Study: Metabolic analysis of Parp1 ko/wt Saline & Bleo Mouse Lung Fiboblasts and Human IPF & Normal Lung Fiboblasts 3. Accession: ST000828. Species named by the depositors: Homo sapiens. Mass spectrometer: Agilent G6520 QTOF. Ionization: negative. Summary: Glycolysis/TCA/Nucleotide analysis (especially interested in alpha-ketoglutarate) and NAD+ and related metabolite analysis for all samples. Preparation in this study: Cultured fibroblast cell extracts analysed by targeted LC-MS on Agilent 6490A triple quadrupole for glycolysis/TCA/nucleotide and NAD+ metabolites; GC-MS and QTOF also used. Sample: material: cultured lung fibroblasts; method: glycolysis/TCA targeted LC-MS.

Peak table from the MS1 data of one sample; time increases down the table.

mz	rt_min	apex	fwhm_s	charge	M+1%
143.107	27.84	1.0e3	23	-	-
750.538	27.85	1.5e3	88	-	-
770.529	27.85	1.0e3	73	-	-
766.532	27.89	2.2e3	74	-	-
764.533	27.90	8.7e2	53	-	-
171.101	27.92	1.2e3	44	-	-
174.988	27.92	8.3e2	25	-	-
263.052	27.94	1.0e3	18	-	-
265.147	27.94	9.6e2	51	-	-
173.955	27.95	1.1e3	13	-	-
794.558	27.97	1.9e3	78	-	-
581.956	27.97	1.2e3	50	-	-
116.968	27.97	1.0e3	12	-	-
136.890	28.02	1.2e3	43	-	-
325.183	28.02	1.0e3	47	-	-
818.591	28.04	9.3e2	62	-	-
572.479	28.05	1.6e3	67	-	-
248.044	28.05	1.2e3	61	-	-
789.549	28.05	8.6e2	20	-	-
795.557	28.09	9.6e2	50	-	-
129.091	28.09	7.9e2	41	-	-
793.572	28.10	1.2e3	54	-	-
177.039	28.10	8.6e2	10	-	-
769.532	28.12	9.8e2	90	-	-
747.508	28.12	9.1e2	44	-	-
121.031	28.14	9.5e2	79	-	-
176.985	28.14	8.2e2	43	-	-
299.003	28.20	1.0e3	54	-	-
339.031	28.20	9.3e2	57	-	-
132.938	28.24	9.4e2	20	-	-
312.170	28.25	1.3e3	97	-	-
768.531	28.27	2.2e3	93	-	-
232.923	28.27	2.2e3	61	-	-
423.090	28.27	8.0e2	28	-	-
271.156	28.27	7.8e2	55	-	-
171.138	28.29	9.8e2	6	-	-
325.013	28.29	9.1e2	11	-	-
279.230	28.29	8.3e2	17	-	-
305.020	28.30	1.0e3	38	-	-
574.484	28.30	8.9e2	61	-	-
